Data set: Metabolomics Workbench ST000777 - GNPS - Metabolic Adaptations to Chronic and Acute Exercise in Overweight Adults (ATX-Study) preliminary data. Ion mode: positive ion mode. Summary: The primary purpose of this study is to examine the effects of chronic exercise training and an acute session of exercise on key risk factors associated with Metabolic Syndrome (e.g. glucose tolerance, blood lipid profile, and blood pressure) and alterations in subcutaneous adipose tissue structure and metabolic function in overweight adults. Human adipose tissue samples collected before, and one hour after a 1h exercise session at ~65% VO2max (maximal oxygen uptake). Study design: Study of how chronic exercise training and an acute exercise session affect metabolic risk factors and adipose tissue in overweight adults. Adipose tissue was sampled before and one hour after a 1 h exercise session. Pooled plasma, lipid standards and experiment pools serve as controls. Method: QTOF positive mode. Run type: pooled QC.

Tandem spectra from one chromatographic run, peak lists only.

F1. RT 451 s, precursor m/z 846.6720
• 846.6762/100
• 661.6081/70
• 788.6107/63
• 184.0743/13
• 763.6019/10
• 309.2789/9
• 283.2626/7
• 788.5770/6
• 786.5807/3
• 184.1411/2

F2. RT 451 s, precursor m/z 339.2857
• 339.2892/100
• 98.9764/26
• 210.1170/11
• 256.9647/6
• 158.9900/5
• 149.1326/2

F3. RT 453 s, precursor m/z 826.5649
• 741.5578/100
• 739.4338/100
• 767.4801/76
• 727.4012/50
• 309.2809/16

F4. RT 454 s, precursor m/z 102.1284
• 102.1303/100
• 60.0844/30
• 60.0472/21
• 58.0709/1
• 74.1006/1

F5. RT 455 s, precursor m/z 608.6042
• 552.3341/100
• 496.2704/98
• 440.2104/54
• 531.4502/34
• 608.6080/31
• 384.1440/21
• 575.5013/13
• 217.1017/12
• 551.3303/11
• 59.0649/8

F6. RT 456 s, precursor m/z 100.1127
• 100.1145/100
• 55.0579/88
• 83.0880/83
• 58.0686/7
• 53.0409/3

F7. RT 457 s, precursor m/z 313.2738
• 149.0230/100
• 313.2784/80
• 91.0556/69
• 205.0884/43
• 183.1013/11
• 89.0586/5
• 184.1045/4

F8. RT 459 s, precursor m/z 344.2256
• 327.0804/100
• 327.0061/57
• 98.9854/37
• 174.9917/24
• 251.0057/18
• 215.0211/9
• 344.2278/7
• 327.1973/4
• 177.1080/3

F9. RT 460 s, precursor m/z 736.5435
• 736.5433/100
• 693.5370/12
• 74.0949/9
• 618.2117/1
• 611.2584/1
• 437.3279/1

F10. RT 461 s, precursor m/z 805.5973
• 143.1543/100
• 805.6083/70
• 413.2620/55
• 415.2697/48
• 641.5073/40
• 414.2747/38
• 769.5203/37
• 728.4633/16
• 414.2598/15
• 788.4662/10

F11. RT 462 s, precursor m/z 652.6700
• 88.1128/100
• 297.2807/38
• 406.3094/36
• 547.4624/35
• 635.5252/22
• 565.5765/21
• 59.0625/21
• 413.2689/18
• 356.2974/17
• 309.3276/16

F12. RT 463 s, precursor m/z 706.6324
• 565.5481/100
• 413.2662/85
• 88.1117/45
• 100.1144/16
• 88.0725/5
• 88.0831/5

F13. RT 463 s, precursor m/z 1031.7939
• 641.5124/100
• 1031.8068/25
• 413.2559/18
• 413.2821/7

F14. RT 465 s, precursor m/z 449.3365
• 449.3372/100
• 59.0634/29
• 419.3091/3

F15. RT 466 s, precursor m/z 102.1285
• 102.1290/100
• 60.0840/25
• 60.0473/22
• 58.0672/2
• 74.0991/1

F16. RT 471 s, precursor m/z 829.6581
• 829.6626/100
• 755.5797/10
• 769.4911/4
• 755.5500/4
• 786.5354/2
• 310.2794/2
• 309.2834/2
• 769.5126/1
• 766.6591/1
• 309.2679/1

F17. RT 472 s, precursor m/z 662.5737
• 662.5668/100
• 645.5447/42
• 627.5217/26
• 627.5436/23
• 313.2783/22
• 389.3048/20
• 341.3059/17
• 339.2990/13
• 217.1995/7
• 297.2520/6

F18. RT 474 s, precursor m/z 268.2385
• 268.2401/100
• 223.1164/61
• 195.1223/53
• 143.1501/37
• 126.0907/34
• 191.1455/28
• 73.0306/26
• 149.0228/25
• 152.1146/19
• 251.1980/16

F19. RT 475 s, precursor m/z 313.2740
• 313.2738/100
• 149.0231/50
• 91.0557/33
• 205.0834/16
• 109.0971/4
• 57.0727/3
• 239.2313/3
• 184.0999/2
• 55.0559/2
• 85.1011/2

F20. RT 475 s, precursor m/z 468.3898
• 468.3856/100
• 283.1719/33
• 451.3643/21
• 89.0654/5

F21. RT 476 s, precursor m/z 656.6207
• 656.6139/100
• 639.4354/100
• 621.4180/77
• 591.3729/71
• 337.0795/35
• 309.0462/29
• 88.1133/26
• 579.3270/15
• 549.3013/15
• 281.0164/14

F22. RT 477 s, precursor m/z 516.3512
• 516.3500/100
• 401.2127/13
• 165.0929/13
• 359.2146/12
• 209.1117/10
• 359.1926/8
• 121.0665/7
• 73.0291/4

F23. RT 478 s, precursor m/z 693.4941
• 321.2077/100
• 633.4663/72
• 377.2297/31
• 633.5032/19
• 295.1981/15
• 59.0634/11
• 594.5679/4

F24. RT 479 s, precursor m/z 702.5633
• 702.5580/100
• 617.5131/86
• 405.3031/19
• 597.4756/10
• 407.3325/7
• 407.3134/6
• 409.3340/5
• 149.1322/3

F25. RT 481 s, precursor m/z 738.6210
• 738.6156/100
• 465.3492/24
• 467.3727/14
• 439.3057/12
• 465.3657/12
• 577.5198/11
• 580.5391/10
• 493.3856/7
• 549.4963/6
• 439.3288/5

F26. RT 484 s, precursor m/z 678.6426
• 381.2998/100
• 407.3153/73
• 573.4874/72
• 489.3929/51
• 491.4088/48
• 678.6443/47
• 661.5377/21
• 379.2842/15
• 545.4589/13
• 580.5355/12

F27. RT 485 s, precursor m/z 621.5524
• 603.5928/100
• 262.2545/23
• 263.2572/18
• 337.2725/16
• 338.2822/14
• 603.5333/14
• 585.5750/12
• 621.5604/10
• 339.2886/10
• 341.2994/9

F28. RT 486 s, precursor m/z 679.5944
• 574.4904/100
• 408.3190/72
• 382.3026/64
• 381.3010/51
• 407.3168/46
• 662.5453/20
• 492.4109/18
• 490.3978/17
• 573.4877/15
• 491.4081/8

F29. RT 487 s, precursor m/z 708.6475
• 708.6473/100
• 88.1136/38
• 607.3850/17
• 663.4413/12
• 648.4932/10
• 551.3401/9
• 414.2709/7
• 100.1139/6
• 413.2786/6
• 317.2050/5

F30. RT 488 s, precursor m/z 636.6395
• 601.5282/100
• 576.4241/90
• 554.4614/66
• 339.2790/46
• 339.3029/35
• 430.3798/26
• 575.4147/15
• 59.0623/14
• 337.2703/12

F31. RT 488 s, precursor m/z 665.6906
• 630.5530/100
• 368.3243/27
• 648.5591/26
• 367.3243/17
• 338.2786/17
• 337.2751/16
• 339.2939/12
• 366.3096/9
• 340.2965/7
• 665.6813/6

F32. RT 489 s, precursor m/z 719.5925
• 719.5874/100
• 319.1971/10
• 659.4863/10
• 59.0632/8
• 321.2109/7
• 437.2906/4
• 184.0684/3
• 659.4165/3
• 88.1136/1
• 184.0793/1

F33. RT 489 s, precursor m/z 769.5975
• 769.5995/100
• 550.4724/9
• 577.5276/6
• 470.3542/6
• 498.3965/6
• 524.4266/3
• 469.3449/3
• 184.0709/3
• 549.5012/2
• 489.3694/2

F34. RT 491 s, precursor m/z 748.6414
• 748.6390/100
• 88.1138/22
• 607.5619/9
• 545.4502/5
• 519.4415/5
• 184.0714/4
• 731.4642/3
• 437.3512/2
• 689.4838/2
• 401.2227/1

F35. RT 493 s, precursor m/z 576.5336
• 559.3902/100
• 447.2490/28
• 102.1276/20
• 186.1655/18
• 133.0844/15
• 233.1930/15

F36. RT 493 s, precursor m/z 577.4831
• 577.4871/100
• 560.3756/34
• 517.4451/11
• 413.2741/5
• 461.3987/3

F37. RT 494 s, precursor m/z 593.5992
• 593.6042/100
• 310.3098/23
• 327.3358/16
• 533.3511/8
• 309.3266/7
• 309.3152/4
• 325.2787/1
• 88.1112/1

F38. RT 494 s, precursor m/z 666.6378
• 666.6379/100
• 311.2964/27
• 561.4880/18
• 407.3167/12
• 369.3000/11
• 547.4717/6
• 631.5560/5
• 381.2954/5
• 421.3262/4
• 649.3231/3

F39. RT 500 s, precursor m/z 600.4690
• 600.4681/100
• 415.2510/22
• 133.0860/3
• 89.0613/2

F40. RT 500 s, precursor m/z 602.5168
• 602.5229/100
• 529.4803/26
• 417.2599/11
• 88.1143/7
• 212.1202/5
• 528.4795/4
• 472.3975/4
• 600.6129/3
• 511.4817/3
• 473.4150/3

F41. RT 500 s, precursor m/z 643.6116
• 643.6073/100
• 570.5190/19
• 608.5658/12
• 454.3888/9
• 425.3825/4
• 83.0871/1
• 123.1220/1

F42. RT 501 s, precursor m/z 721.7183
• 580.5342/100
• 721.7123/40
• 59.0616/27
• 451.2208/26
• 661.5192/19
• 579.5367/13
• 604.6179/12
• 88.1149/10
• 620.5266/8
• 686.6311/6

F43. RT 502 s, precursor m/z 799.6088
• 391.2858/100
• 392.2874/70
• 149.0220/15
• 279.1554/14
• 739.4941/12
• 261.1525/9
• 184.0711/8
• 739.4548/8
• 739.4320/5
• 409.2152/4

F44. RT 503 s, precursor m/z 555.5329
• 537.5208/100
• 555.5280/61
• 285.2405/40
• 313.2670/40
• 497.2580/20
• 537.5450/18
• 413.2673/14
• 313.2911/8

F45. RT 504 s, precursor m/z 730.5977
• 730.5908/100
• 645.5400/54
• 433.3316/11
• 597.4761/11
• 713.5731/10
• 435.3448/9
• 381.3054/7
• 597.4973/7
• 409.3298/7
• 519.4210/5

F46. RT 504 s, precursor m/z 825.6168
• 825.6271/100
• 825.5231/12
• 825.4704/6
• 824.6927/3
• 825.3900/3

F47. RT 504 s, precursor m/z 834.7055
• 799.6945/100
• 799.6644/93
• 519.4496/53
• 599.5092/51
• 781.6561/25
• 517.4285/24
• 545.4439/14
• 547.4978/11
• 545.4719/11
• 774.5245/8

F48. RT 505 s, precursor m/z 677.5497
• 617.1897/100
• 579.5187/60
• 579.5412/60
• 617.1728/13

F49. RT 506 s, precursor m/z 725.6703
• 88.1121/100
• 708.5876/17
• 665.4443/12
• 522.4550/9
• 89.1147/9
• 413.2703/9
• 102.1314/8
• 321.2096/8
• 685.5424/7
• 665.4771/7

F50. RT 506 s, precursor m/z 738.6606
• 310.1421/100
• 165.0893/95
• 429.3687/31
• 102.1302/31
• 580.5414/22
• 703.5846/20
• 437.3132/12
• 580.5171/11
• 88.1159/10
• 439.3389/9

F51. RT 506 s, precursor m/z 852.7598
• 493.3862/100
• 817.6747/64
• 184.0720/26
• 603.5176/24
• 589.4728/22
• 817.7096/20
• 88.1153/14
• 765.5881/14
• 523.4587/14
• 606.4695/13

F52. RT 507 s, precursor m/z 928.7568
• 928.7531/100
• 631.4856/10
• 599.4994/8
• 601.5094/8
• 911.7194/7
• 629.4698/6
• 630.4769/5
• 893.7103/5
• 603.5186/3
• 102.1274/3

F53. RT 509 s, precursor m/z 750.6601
• 750.6548/100
• 88.1136/49
• 547.4664/3

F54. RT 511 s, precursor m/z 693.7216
• 693.7192/100
• 88.1136/36
• 606.6138/11
• 630.6309/8
• 123.1150/4
• 658.5809/4
• 266.2861/3
• 620.5335/2

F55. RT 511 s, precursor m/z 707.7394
• 410.3348/100
• 602.5205/83
• 409.3310/70
• 490.3976/64
• 520.4429/62
• 408.3186/45
• 574.4913/41
• 407.3156/34
• 489.3941/28
• 690.5707/27

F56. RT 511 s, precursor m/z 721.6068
• 721.6036/100
• 59.0636/11
• 580.5403/10
• 451.2183/5
• 451.2394/2

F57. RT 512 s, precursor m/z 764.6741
• 579.5328/100
• 764.6645/87
• 102.1288/43
• 184.0718/11
• 704.5948/6
• 617.1841/5
• 100.1141/4
• 644.5623/4
• 88.1132/4
• 537.4933/3

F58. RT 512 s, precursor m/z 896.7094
• 896.7104/100
• 861.6683/68
• 197.0813/29
• 838.6802/16
• 543.4852/9
• 811.6484/8
• 779.5938/8
• 605.4759/7
• 189.1643/6
• 655.6033/5

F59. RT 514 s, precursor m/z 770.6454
• 497.3813/100
• 770.6373/69
• 685.5430/43
• 551.5107/29
• 551.4850/28
• 712.5425/15
• 469.3538/9
• 428.3590/9
• 753.6116/9
• 184.0798/7

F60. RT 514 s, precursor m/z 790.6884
• 605.5493/100
• 102.1295/57
• 184.0735/27
• 601.5085/10
• 101.1081/9
• 409.3475/7
• 100.1137/7
• 730.4291/5
• 730.4570/3

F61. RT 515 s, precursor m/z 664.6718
• 664.6645/100
• 608.3979/36
• 629.5410/31
• 647.5362/28
• 591.4938/22
• 646.6187/13
• 552.3289/12
• 629.5206/11
• 59.0624/11
• 496.2661/10

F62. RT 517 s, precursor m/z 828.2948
• 828.2966/100
• 754.6762/29
• 184.0684/24
• 407.1949/7

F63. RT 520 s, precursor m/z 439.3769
• 439.3756/100
• 379.1597/11
• 255.1250/9
• 88.1132/7
• 57.0751/1

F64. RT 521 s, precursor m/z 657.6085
• 440.3820/100
• 439.3778/48
• 468.4141/26
• 412.3512/19
• 384.3211/13
• 496.4434/12
• 411.3463/12
• 383.3156/10
• 467.4085/9
• 524.4772/6

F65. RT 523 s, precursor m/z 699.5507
• 699.5467/100
• 601.5092/25
• 579.5322/17
• 611.5077/6
• 597.4883/3
• 589.5162/2
• 429.3113/1
• 601.5427/1

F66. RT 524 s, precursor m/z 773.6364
• 773.6270/100
• 688.5529/27
• 184.0769/3
• 688.5831/3
• 59.0652/2
• 687.5802/2
• 579.5385/1

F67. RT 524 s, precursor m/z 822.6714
• 603.5328/100
• 523.4035/96
• 521.3799/58
• 549.4921/43
• 773.6375/27
• 522.4230/19
• 547.4645/18
• 525.4227/16
• 521.4031/16
• 721.4933/15

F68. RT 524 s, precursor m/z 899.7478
• 899.7479/100
• 841.7115/9
• 812.6277/5
• 617.4871/4
• 59.0623/3
• 219.1754/3
• 882.7156/1
• 220.1775/1
• 602.5342/1

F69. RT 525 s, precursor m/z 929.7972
• 630.4808/100
• 632.4976/68
• 602.5214/54
• 629.4794/49
• 631.4943/33
• 601.5173/32
• 912.7391/31
• 293.2109/22
• 894.7203/12
• 294.2157/8

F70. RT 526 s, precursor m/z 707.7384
• 707.7357/100
• 88.1135/28
• 620.6299/18
• 690.5746/10
• 630.5463/5
• 524.4745/5
• 602.5273/5
• 412.3523/4
• 523.4689/4
• 407.3095/3

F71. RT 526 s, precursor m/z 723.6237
• 723.6201/100
• 59.0634/13
• 706.4982/6
• 663.4402/5
• 663.5287/3
• 607.3752/1
• 517.4413/1
• 495.3430/1
• 706.5329/1
• 579.3551/1

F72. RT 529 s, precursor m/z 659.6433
• 659.6395/100
• 586.5520/11
• 386.3341/3
• 553.5015/2
• 520.5109/2
• 384.3226/2
• 385.3198/2
• 389.2943/1
• 383.3189/1
• 657.5704/1

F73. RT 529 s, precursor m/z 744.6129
• 744.6038/100
• 521.4539/58
• 599.5030/12
• 527.4088/12
• 727.5679/9
• 197.0791/9
• 445.3283/9
• 473.3559/7
• 161.1338/6
• 499.3769/5

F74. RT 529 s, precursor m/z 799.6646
• 714.5711/100
• 392.2901/37
• 391.2843/32
• 763.5455/13
• 149.0224/10
• 184.0797/4
• 279.1624/4
• 797.0611/4
• 167.0309/3
• 508.4445/3

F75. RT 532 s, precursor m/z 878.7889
• 605.4754/100
• 551.5022/27
• 293.2097/13
• 861.7221/12
• 843.7017/9
• 633.5116/7
• 88.1129/6
• 861.6904/5
• 549.4868/4

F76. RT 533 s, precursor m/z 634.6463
• 634.6463/100
• 616.6325/19
• 266.2805/12
• 268.2991/7
• 368.3831/3
• 284.2945/3
• 265.2661/2
• 366.3820/1
• 286.3102/1
• 617.3702/1

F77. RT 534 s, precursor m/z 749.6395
• 749.6340/100
• 59.0629/13
• 747.2866/2
• 632.6255/2
• 543.4507/1
• 521.4484/1
• 689.5437/1

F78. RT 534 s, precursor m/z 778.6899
• 778.6835/100
• 575.4968/28
• 88.1127/25
• 743.6171/7
• 549.4796/4
• 761.6351/3
• 547.4799/2
• 577.5084/2
• 221.0455/1
• 467.4172/1

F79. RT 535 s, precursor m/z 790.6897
• 790.6879/100
• 605.5494/11
• 100.1135/10
• 184.0709/3
• 575.5063/1
• 534.4200/1
• 730.5032/1
• 409.3463/1
• 83.0855/1
• 523.4857/1

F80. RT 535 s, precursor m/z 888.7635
• 853.7255/100
• 888.7571/67
• 573.4880/20
• 599.5013/19
• 575.4999/12
• 571.4673/10
• 871.7269/9
• 597.4841/9
• 601.5129/6
• 591.4952/4

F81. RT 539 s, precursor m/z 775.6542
• 775.6495/100
• 715.4608/36
• 445.2024/10
• 59.0621/6
• 690.5671/3
• 569.4576/3
• 715.5021/2
• 690.5560/2
• 715.4913/1

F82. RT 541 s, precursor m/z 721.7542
• 721.7528/100
• 580.5302/29
• 88.1137/28
• 634.6427/10
• 622.6473/10
• 579.5330/10
• 616.6400/7
• 704.6258/7
• 451.2192/6
• 338.2765/4

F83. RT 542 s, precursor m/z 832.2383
• 832.2417/100
• 355.0688/26
• 281.0521/11
• 600.5078/10
• 429.0887/9
• 221.0821/6
• 88.1150/5
• 815.2462/4
• 503.1003/4
• 147.0636/3

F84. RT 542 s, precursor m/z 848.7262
• 848.7289/100
• 766.5978/16
• 551.4631/15
• 535.4731/13
• 830.7248/10
• 591.5085/10
• 831.7034/9
• 575.4756/9
• 549.4579/9
• 589.4710/9

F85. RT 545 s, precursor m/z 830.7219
• 830.7131/100
• 519.4390/14
• 601.5197/12
• 573.4873/8
• 812.7123/5
• 574.4870/5
• 599.5023/4
• 88.1138/4
• 547.4666/3
• 575.5048/3

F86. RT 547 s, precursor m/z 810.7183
• 537.4482/100
• 465.3921/53
• 565.4809/45
• 523.4689/33
• 551.5019/20
• 593.5168/14
• 184.0721/13
• 495.4415/8
• 539.4130/8
• 623.4966/8

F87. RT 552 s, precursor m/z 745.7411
• 745.7412/100
• 88.1133/51
• 184.0730/5
• 523.4561/4
• 88.0800/2
• 741.6053/2

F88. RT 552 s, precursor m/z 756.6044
• 756.6044/100
• 696.5861/34
• 337.2417/27
• 397.2924/2
• 416.3215/2

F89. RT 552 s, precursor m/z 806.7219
• 806.7144/100
• 575.5024/57
• 88.1133/40
• 547.4702/17
• 603.5349/4
• 549.4863/3
• 789.6589/3
• 533.4189/2

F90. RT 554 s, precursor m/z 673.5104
• 638.6281/100
• 640.6113/38
• 638.6079/38
• 640.6559/22
• 639.6257/5
• 358.3443/4

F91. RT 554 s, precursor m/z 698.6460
• 481.4262/100
• 453.3958/62
• 439.3783/60
• 425.3614/49
• 509.4550/36
• 467.4110/28
• 537.4890/27
• 495.4406/23
• 523.4747/13
• 411.3507/9

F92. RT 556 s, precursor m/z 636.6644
• 636.6579/100
• 618.6541/27
• 268.3022/25
• 601.5074/13
• 618.6288/5
• 368.3953/3

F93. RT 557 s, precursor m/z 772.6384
• 772.6389/100
• 549.4854/70
• 527.4072/14
• 499.3802/14
• 473.3625/11
• 501.3918/8
• 184.0709/2
• 471.3386/2

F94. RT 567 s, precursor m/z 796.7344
• 796.7305/100
• 102.1292/44
• 197.0808/4
• 570.4526/3
• 74.0971/2
• 88.1150/2

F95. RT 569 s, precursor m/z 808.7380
• 808.7324/100
• 577.5162/39
• 88.1132/39
• 549.4859/6
• 791.6696/2
• 523.4711/2
• 535.4324/1

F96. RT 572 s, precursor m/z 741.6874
• 467.4002/100
• 524.4695/99
• 468.4057/97
• 466.3980/87
• 496.4377/69
• 441.3829/59
• 580.5272/57
• 440.3777/51
• 523.4679/49
• 525.4765/38

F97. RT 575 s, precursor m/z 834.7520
• 834.7451/100
• 88.1136/31
• 577.5178/20
• 575.5008/11
• 523.4704/11
• 603.5342/9
• 549.4877/6
• 817.6907/3
• 561.4490/2
• 547.4731/1

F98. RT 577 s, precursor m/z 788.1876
• 184.0753/100
• 565.5202/93
• 605.5358/87
• 771.6373/55
• 534.5231/44
• 605.5546/43
• 601.5307/35
• 564.5144/34
• 489.3907/27
• 605.5777/23

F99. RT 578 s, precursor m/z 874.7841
• 874.7773/100
• 102.1292/27
• 618.5111/2
• 601.5081/1
• 577.5206/1
• 580.5326/1
• 594.4544/1
• 100.1133/1
• 872.6742/1

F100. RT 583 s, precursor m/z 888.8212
• 577.5070/100
• 575.5012/96
• 576.5067/73
• 871.7328/68
• 615.4955/68
• 88.1135/32
• 589.4813/28
• 591.4942/20
• 603.5332/17
• 853.7206/15

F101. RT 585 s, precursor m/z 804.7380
• 507.4396/100
• 545.4569/41
• 505.4245/39
• 587.5025/33
• 519.4393/28
• 601.5164/28
• 561.4859/26
• 533.4540/22
• 787.6760/19
• 531.4398/18

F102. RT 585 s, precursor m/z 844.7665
• 547.4673/100
• 827.7017/65
• 573.4835/53
• 599.4955/53
• 549.4785/40
• 548.4725/38
• 546.4584/30
• 545.4513/30
• 598.4892/25
• 601.5123/21

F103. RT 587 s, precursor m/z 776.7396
• 776.7459/100
• 520.5038/83
• 576.5129/48
• 520.4463/36
• 521.4587/33
• 494.4282/28
• 538.5200/28
• 522.4559/26
• 547.4645/23
• 549.4802/23

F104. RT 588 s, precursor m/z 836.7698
• 836.7639/100
• 88.1137/40
• 577.5152/15
• 605.5486/5
• 549.4853/2
• 551.4985/2

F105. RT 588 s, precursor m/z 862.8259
• 88.1133/100
• 603.5328/25
• 575.5000/12
• 577.5165/5

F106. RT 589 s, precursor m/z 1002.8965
• 1002.9034/100
• 102.1293/15
• 855.7194/3
• 617.5112/3
• 597.4878/3
• 605.5483/2
• 88.1136/2

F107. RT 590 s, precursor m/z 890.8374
• 88.1142/100
• 617.5159/34
• 873.7486/30
• 577.5112/26
• 89.1172/20
• 116.1437/20
• 575.5021/17
• 591.4998/17
• 578.5204/10
• 603.5320/8

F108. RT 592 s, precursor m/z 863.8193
• 88.1134/100
• 578.5215/25
• 552.5004/23
• 577.5184/17
• 551.5012/15
• 521.4529/14
• 575.4960/14
• 601.5137/14
• 573.4894/11
• 519.4360/11

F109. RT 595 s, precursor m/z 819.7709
• 522.4581/100
• 546.4589/90
• 574.4895/75
• 602.5210/71
• 520.4437/64
• 521.4558/62
• 524.4747/53
• 545.4559/46
• 548.4744/43
• 802.6985/39

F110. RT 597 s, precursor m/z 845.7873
• 548.4734/100
• 600.5047/88
• 550.4891/76
• 828.7123/76
• 574.4890/68
• 547.4704/65
• 572.4742/56
• 546.4589/50
• 549.4859/47
• 599.5020/42

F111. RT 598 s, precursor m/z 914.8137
• 914.8085/100
• 603.5333/31
• 88.1135/23
• 897.7507/8
• 615.4941/3
• 601.5162/2
• 879.7576/1

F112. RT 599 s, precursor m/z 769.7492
• 524.4747/100
• 496.4434/88
• 523.4707/47
• 495.4397/43
• 552.5058/31
• 551.5015/12
• 468.4115/5
• 467.4091/4

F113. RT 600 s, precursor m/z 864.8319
• 88.1137/100
• 577.5153/35
• 605.5513/11

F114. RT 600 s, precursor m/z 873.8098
• 576.5029/100
• 575.4969/61
• 856.7361/60
• 574.4885/51
• 600.5002/46
• 602.5186/37
• 599.4943/37
• 577.5080/28
• 573.4825/24
• 578.5100/24

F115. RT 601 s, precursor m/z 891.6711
• 891.6766/100
• 88.1133/34
• 89.1164/4
• 875.7104/3
• 604.5317/3
• 576.5093/2
• 575.4883/2
• 578.5137/2
• 578.5345/1

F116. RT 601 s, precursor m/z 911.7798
• 911.7737/100
• 599.5021/13
• 601.5164/12
• 597.4858/7
• 879.7339/7
• 894.7308/5
• 59.0614/4
• 896.7286/2
• 625.4979/1
• 896.7645/1

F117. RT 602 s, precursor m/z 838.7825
• 838.7783/100
• 88.1135/30
• 551.5012/4
• 579.5339/2
• 778.7046/2
• 495.4402/2
• 561.4957/1
• 578.5117/1
• 836.0870/1
• 550.4758/1

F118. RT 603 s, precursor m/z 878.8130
• 878.8068/100
• 102.1292/62
• 598.4802/3
